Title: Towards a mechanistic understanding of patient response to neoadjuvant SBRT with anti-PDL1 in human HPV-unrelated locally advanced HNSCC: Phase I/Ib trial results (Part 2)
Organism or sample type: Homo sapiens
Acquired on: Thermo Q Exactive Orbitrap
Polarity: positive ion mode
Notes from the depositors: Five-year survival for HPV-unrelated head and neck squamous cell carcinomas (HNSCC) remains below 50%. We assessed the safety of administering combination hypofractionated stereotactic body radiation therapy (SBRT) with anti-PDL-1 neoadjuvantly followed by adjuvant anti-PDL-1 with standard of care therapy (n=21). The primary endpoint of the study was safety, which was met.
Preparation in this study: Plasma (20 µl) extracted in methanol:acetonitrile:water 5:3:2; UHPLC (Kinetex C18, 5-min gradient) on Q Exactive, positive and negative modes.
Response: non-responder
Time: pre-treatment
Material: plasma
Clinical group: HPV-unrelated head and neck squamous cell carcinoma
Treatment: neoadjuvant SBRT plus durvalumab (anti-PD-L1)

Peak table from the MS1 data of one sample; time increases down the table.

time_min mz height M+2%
4.36 101.011 3.3e4 -
4.36 94.065 2.7e4 -
4.37 124.978 2.8e4 -
4.38 143.107 2.4e4 -
4.39 232.154 3.2e4 -
4.39 129.054 2.8e4 -
4.39 225.987 2.7e4 -
4.39 133.097 2.3e4 -
4.39 173.079 2.0e4 -
4.40 70.013 2.8e4 -
4.40 271.226 2.2e4 -
4.41 96.515 2.9e4 -
4.42 183.985 2.4e4 -
4.42 159.989 2.2e4 -
4.42 101.096 2.8e4 -
4.42 85.028 2.0e4 -
4.43 112.520 1.1e5 -
4.43 101.011 3.1e4 -
4.43 138.055 2.5e4 -
4.43 144.138 1.9e4 -
4.43 179.990 2.7e4 -
4.43 270.899 2.5e4 -
4.43 187.931 2.1e4 -
4.44 110.009 2.3e4 -
4.44 191.997 2.0e4 -
4.45 166.999 2.6e4 -
4.45 99.092 2.3e4 -
4.46 110.522 2.3e5 -
4.46 142.097 3.1e4 -
4.46 151.075 2.3e4 -
4.48 333.914 3.5e4 -
4.48 70.492 2.7e4 -
4.48 198.978 2.4e4 -
4.48 129.054 2.2e4 -
4.48 250.941 1.8e4 -
4.48 212.003 3.7e4 -
4.48 129.979 3.0e4 -
4.48 113.107 2.7e4 -
4.49 110.522 1.9e5 -
4.50 207.985 2.4e4 -
